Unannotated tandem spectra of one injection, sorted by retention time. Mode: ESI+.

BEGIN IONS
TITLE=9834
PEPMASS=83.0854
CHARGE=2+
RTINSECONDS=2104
53.0024 3
53.0389 4
55.0545 100
56.0498 17
83.0854 8
END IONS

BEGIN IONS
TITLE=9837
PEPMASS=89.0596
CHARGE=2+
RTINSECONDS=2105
52.1154 2
55.0545 4
55.9228 2
57.8884 2
58.0290 17
60.1413 3
62.5003 2
66.5038 3
70.4465 3
71.0685 3
72.0443 16
72.0807 16
80.0684 3
89.0596 100
91.5400 3
103.0207 3
END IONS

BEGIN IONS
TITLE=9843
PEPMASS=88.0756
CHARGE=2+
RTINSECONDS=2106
56.0497 1
60.0446 2
70.0651 33
71.0491 2
71.0684 2
72.9981 5
88.0756 100
END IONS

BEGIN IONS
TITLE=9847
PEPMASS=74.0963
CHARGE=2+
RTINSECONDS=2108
56.0498 6
57.0338 11
74.0964 100
END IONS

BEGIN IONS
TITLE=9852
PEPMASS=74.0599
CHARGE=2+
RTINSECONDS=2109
56.0497 16
57.0337 30
74.0600 100
END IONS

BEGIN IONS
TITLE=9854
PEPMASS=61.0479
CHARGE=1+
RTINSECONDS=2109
61.0416 17
61.0479 100
END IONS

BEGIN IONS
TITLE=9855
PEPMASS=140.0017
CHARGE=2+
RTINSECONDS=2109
56.9650 14
98.9753 100
116.9858 90
134.9964 53
153.0068 6
END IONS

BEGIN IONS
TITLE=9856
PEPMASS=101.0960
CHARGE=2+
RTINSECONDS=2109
53.0025 6
55.0545 31
56.0498 9
57.0701 100
58.0654 2
59.0494 7
59.0606 44
60.0446 12
72.0807 5
83.0491 3
83.0604 3
84.0444 4
84.0809 2
119.0189 22
END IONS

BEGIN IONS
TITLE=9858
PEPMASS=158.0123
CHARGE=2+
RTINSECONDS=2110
56.9650 7
72.0808 1
98.9753 100
116.0020 1
116.9720 12
116.9858 93
131.9952 1
134.0123 1
134.9586 1
134.9964 53
152.9692 6
153.0069 6
END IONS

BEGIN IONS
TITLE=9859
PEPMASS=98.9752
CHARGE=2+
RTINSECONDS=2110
56.9650 100
57.0450 2
71.0492 3
98.9753 47
116.9858 41
END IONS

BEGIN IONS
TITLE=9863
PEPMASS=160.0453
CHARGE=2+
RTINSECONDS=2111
82.9978 1
98.9753 3
99.9786 1
100.0241 2
101.0083 8
118.0349 7
118.9674 8
119.0189 33
124.0244 7
136.0456 7
137.0294 11
142.0349 65
154.9648 3
160.0454 100
178.0560 23
END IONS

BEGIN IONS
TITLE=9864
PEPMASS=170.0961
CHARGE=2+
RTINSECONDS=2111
59.0605 1
68.0495 2
70.0651 4
92.0494 10
93.0572 7
111.0916 29
112.0757 1
153.0698 1
170.0963 100
175.9721 1
END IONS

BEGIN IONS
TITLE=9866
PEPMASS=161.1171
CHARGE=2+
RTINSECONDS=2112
59.0605 2
72.0807 1
87.0440 11
101.0083 13
105.0698 3
119.0189 100
119.0854 2
120.0197 3
133.0648 6
133.1013 1
137.0295 37
138.0302 1
143.0359 8
179.0400 7
179.0572 3
END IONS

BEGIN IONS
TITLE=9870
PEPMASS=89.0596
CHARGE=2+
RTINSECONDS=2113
52.4833 2
54.8262 2
55.0544 3
56.6441 2
58.0290 17
60.6712 2
66.1879 3
71.0685 4
72.0444 5
72.0807 15
77.9681 2
80.4258 3
89.0596 100
101.3269 3
101.5692 2
102.1284 3
END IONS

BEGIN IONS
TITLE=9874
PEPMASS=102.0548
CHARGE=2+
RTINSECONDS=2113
56.0498 100
57.0701 5
58.0653 1
58.0735 5
59.0606 1
60.0446 9
74.0600 4
84.0443 28
84.0807 1
102.0549 20
END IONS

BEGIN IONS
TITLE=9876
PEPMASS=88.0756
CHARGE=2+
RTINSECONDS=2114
53.0388 1
56.0497 1
60.0445 1
70.0652 31
71.0491 2
71.0684 3
72.9981 3
76.5151 1
88.0756 100
END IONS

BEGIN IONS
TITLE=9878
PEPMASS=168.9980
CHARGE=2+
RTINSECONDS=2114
67.0543 1
81.0698 3
85.0282 2
95.0853 2
109.0647 4
109.1010 1
113.0233 1
123.0802 3
123.1168 1
150.9877 1
156.9617 1
158.9773 5
168.9982 100
171.0023 1
174.9724 14
187.0086 1
END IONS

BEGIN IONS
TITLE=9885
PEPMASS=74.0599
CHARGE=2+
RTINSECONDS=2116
56.0497 15
57.0337 33
59.0368 2
74.0600 100
END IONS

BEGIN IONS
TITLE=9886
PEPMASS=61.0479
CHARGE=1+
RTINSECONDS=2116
61.0416 16
61.0479 100
END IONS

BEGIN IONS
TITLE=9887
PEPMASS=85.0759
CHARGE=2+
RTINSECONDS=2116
50.7028 2
51.0830 2
52.7017 2
53.0024 2
55.0544 2
55.9975 2
56.8523 2
57.0701 2
58.0654 18
58.4860 2
58.6209 2
60.6068 2
62.2283 2
66.0044 2
67.0543 12
68.0495 31
69.1841 2
69.4956 2
83.0373 2
85.0760 100
89.6481 2
99.3461 2
END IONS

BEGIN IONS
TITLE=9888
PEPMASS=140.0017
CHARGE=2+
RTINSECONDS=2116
56.9650 17
98.9753 100
116.9858 86
134.9964 53
153.0071 8
END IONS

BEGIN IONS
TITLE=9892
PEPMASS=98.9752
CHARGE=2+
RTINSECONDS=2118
56.9650 100
57.0449 2
71.0491 2
81.0698 1
98.9753 47
116.9858 43
END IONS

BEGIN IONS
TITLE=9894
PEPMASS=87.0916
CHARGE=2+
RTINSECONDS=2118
53.0389 1
59.0494 3
59.0606 5
69.0335 2
70.0652 63
87.0916 100
END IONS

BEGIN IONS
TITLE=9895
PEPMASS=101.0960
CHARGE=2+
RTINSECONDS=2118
53.0025 7
55.0545 33
56.0498 10
57.0701 100
58.0653 2
58.9610 2
59.0494 6
59.0606 42
60.0446 11
72.0807 5
83.0491 3
83.0604 2
84.0443 4
119.0189 22
END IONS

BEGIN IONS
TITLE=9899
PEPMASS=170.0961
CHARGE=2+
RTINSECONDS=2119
59.0606 2
68.0494 2
70.0652 4
92.0494 8
93.0572 8
111.0917 29
112.0756 1
153.0699 1
170.0964 100
175.9720 1
END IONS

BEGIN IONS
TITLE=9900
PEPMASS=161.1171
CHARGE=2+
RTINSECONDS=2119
57.0701 2
87.0440 15
101.0083 13
119.0189 100
119.0856 3
120.0197 3
133.0648 6
137.0295 34
143.0353 8
179.0401 7
179.0576 2
END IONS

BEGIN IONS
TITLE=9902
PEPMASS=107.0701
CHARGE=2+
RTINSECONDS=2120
51.8993 2
55.6580 2
57.0592 2
61.3834 2
63.0442 4
79.0542 5
83.0253 2
89.0596 100
91.0541 5
97.9815 2
107.0703 3
109.6055 2
111.9041 2
114.7305 2
END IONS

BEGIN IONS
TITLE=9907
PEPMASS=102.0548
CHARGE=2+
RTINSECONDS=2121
56.0498 100
57.0701 5
58.0735 5
60.0446 8
74.0599 4
84.0443 26
102.0549 17
END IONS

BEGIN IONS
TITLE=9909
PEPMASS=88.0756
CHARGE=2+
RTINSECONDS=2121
53.0389 1
56.0498 1
60.0446 2
70.0652 32
71.0492 2
71.0685 2
72.9981 3
88.0757 100
END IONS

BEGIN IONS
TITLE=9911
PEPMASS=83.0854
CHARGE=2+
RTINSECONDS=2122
53.0025 3
53.0388 4
55.0545 100
56.0498 23
83.0855 9
END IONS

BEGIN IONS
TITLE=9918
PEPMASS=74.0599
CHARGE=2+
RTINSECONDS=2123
56.0498 17
57.0338 31
74.0600 100
END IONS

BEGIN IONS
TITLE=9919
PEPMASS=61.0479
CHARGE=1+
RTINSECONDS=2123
61.0416 19
61.0479 100
END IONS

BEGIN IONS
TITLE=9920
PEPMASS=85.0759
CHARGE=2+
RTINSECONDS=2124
51.3565 2
52.8103 2
56.1428 2
56.8202 2
57.0701 2
58.0653 16
59.5329 2
60.5146 2
64.5338 2
67.0543 19
68.0495 37
70.9980 2
71.2991 2
72.2057 2
73.1871 2
76.5176 3
81.1920 2
85.0760 100
END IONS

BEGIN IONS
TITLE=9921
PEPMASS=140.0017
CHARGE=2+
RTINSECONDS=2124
56.9650 19
98.9753 100
116.9858 97
134.9964 55
153.0070 8
END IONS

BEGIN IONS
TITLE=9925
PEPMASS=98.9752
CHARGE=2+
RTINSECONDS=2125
56.9650 100
57.0450 2
71.0492 2
98.9752 50
116.9858 44
END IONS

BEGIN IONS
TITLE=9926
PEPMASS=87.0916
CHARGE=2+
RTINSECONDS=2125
53.0389 1
58.0654 1
59.0494 4
59.0606 4
69.0335 1
70.0651 58
87.0916 100
END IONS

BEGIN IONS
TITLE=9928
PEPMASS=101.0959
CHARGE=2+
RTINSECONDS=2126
53.0025 6
55.0545 35
56.0497 10
57.0701 100
59.0493 7
59.0606 43
60.0446 9
72.0808 5
83.0491 2
83.0604 2
84.0443 3
119.0189 23
END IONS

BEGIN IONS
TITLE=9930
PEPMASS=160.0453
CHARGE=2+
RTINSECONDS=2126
72.0444 1
72.0806 1
98.9753 1
100.0242 2
101.0082 5
116.9858 1
117.9891 1
118.0349 7
118.9673 7
119.0189 30
124.0242 5
134.9962 1
136.0456 7
137.0294 10
142.0349 59
154.9646 3
160.0454 100
178.0560 26
178.3395 1
END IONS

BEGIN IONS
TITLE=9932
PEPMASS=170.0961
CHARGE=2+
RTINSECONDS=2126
59.0606 2
68.0495 2
70.0652 4
92.0494 8
93.0572 9
111.0916 28
112.0755 1
170.0963 100
175.9720 1
END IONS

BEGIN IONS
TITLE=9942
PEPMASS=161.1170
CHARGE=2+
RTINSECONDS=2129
57.0701 2
87.0440 12
101.0083 14
105.0698 2
119.0188 100
120.0195 3
133.0647 4
137.0294 31
143.0360 5
179.0399 5
179.0574 2
END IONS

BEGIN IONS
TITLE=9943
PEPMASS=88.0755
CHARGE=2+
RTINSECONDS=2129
56.0497 1
56.9650 1
60.0445 2
61.0108 1
70.0651 34
71.0491 2
71.0685 3
72.9980 3
88.0756 100
END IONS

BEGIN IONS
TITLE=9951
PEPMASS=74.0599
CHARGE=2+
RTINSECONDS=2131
56.0497 16
57.0337 29
59.0368 2
74.0600 100
END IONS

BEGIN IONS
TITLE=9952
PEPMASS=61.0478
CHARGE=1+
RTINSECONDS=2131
61.0416 19
61.0479 100
END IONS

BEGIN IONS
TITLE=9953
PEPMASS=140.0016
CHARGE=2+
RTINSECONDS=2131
56.9650 17
98.9752 100
116.9858 90
134.9963 53
153.0068 6
END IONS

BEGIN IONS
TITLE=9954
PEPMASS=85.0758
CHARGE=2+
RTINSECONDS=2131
50.8449 1
53.0529 2
53.6764 1
56.0498 2
57.0336 3
57.0701 2
57.4021 1
58.0654 17
58.8351 2
59.6754 2
67.0543 12
68.0495 33
69.2187 2
69.2878 2
70.4863 2
75.2040 2
85.0759 100
87.4752 2
END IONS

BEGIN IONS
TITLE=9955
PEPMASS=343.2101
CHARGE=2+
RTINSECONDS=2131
57.0701 15
68.9971 1
74.0599 3
86.0599 7
98.0600 1
111.0076 6
139.0025 100
157.0130 94
175.0240 2
176.0921 2
221.1238 2
246.1193 5
263.1456 15
300.9846 1
318.9937 1
END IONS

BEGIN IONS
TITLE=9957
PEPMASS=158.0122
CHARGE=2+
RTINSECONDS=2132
56.9650 7
97.9913 2
98.9752 100
116.0018 2
116.9718 12
116.9858 90
134.0124 1
134.9964 52
152.9692 4
153.0070 7
END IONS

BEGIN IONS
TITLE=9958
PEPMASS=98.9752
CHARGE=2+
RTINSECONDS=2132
56.9650 100
57.0450 2
71.0491 2
98.9753 47
116.9858 45
END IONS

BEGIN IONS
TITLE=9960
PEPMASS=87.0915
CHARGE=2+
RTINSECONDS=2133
53.0389 1
58.0653 1
59.0494 3
59.0606 4
69.0335 1
70.0651 64
87.0916 100
END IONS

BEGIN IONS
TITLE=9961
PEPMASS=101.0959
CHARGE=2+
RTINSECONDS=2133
53.0025 7
55.0545 35
56.0497 9
57.0701 100
59.0493 7
59.0606 44
60.0446 12
72.0807 5
83.0489 4
83.0603 3
84.0443 4
119.0189 22
END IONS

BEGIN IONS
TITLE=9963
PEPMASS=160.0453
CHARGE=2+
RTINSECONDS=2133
82.9978 1
92.3827 1
98.9752 1
99.9785 1
100.0242 1
101.0082 6
114.0548 1
116.9857 1
117.9891 2
118.0348 8
118.9673 10
119.0189 32
124.0241 5
132.0889 1
134.9965 1
136.0453 7
137.0296 10
142.0348 62
154.9645 3
155.6633 1
160.0454 100
178.0559 27
END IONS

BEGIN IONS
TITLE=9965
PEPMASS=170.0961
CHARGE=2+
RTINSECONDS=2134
59.0605 2
68.0496 3
70.0652 4
92.0494 9
93.0572 7
111.0916 30
112.0756 1
170.0963 100
END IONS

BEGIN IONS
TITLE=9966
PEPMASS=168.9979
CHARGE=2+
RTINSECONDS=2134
81.0698 2
85.0283 1
95.0854 2
96.9951 1
109.0648 4
109.1011 2
122.9565 1
123.0804 2
123.1167 1
158.9774 6
168.9982 100
174.9724 13
187.0087 2
END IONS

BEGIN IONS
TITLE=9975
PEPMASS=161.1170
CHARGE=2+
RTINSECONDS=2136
57.0701 3
72.0808 1
87.0440 14
101.0083 13
105.0698 1
119.0189 100
119.0857 2
120.0196 3
133.0648 5
137.0295 32
143.0352 5
179.0401 7
179.0573 2
END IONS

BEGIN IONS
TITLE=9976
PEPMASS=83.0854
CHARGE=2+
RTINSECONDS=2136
53.0025 4
53.0388 3
55.0545 100
56.0497 19
83.0854 7
END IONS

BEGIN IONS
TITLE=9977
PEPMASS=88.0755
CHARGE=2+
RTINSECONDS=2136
53.0389 1
56.0497 1
56.9650 1
60.0445 2
70.0651 30
71.0491 2
71.0684 2
72.9980 3
88.0756 100
END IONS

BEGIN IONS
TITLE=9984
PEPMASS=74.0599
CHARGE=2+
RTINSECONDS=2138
56.0497 17
57.0337 31
74.0600 100
END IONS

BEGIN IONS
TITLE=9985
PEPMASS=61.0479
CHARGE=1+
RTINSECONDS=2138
61.0416 17
61.0479 100
END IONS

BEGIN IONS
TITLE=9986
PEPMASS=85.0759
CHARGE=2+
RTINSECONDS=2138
57.0701 5
58.0653 18
67.0543 10
67.6306 2
68.0495 48
73.5680 2
74.1565 2
85.0760 100
86.8454 2
89.5399 2
98.9734 2
END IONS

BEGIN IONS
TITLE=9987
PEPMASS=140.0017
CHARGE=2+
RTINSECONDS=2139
56.9650 16
98.9753 100
116.9858 89
134.9964 56
153.0073 7
END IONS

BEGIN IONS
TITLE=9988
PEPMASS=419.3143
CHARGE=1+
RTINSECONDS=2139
57.0701 55
71.0855 100
85.1011 49
149.0233 94
END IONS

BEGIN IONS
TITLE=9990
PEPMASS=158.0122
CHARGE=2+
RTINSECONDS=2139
56.9650 7
72.0808 2
97.9913 1
98.9753 100
116.0019 2
116.9858 97
134.0123 1
134.9964 56
152.9691 5
153.0069 7
END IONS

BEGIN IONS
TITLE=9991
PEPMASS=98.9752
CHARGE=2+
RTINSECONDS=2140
56.9650 100
57.0450 2
71.0491 3
81.0698 1
98.9753 45
116.9858 39
END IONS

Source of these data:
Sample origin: Mus musculus
Mass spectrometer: Thermo Exactive Plus Orbitrap
This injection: genotype: wild type; material: bone marrow-derived macrophages; time: 9 h; method: HILIC, positive mode; treatment: cystine starvation plus LPS; chromatography: HILIC; XBridge BEH Amide (150 x 2.1mm, 2.5um)
Project: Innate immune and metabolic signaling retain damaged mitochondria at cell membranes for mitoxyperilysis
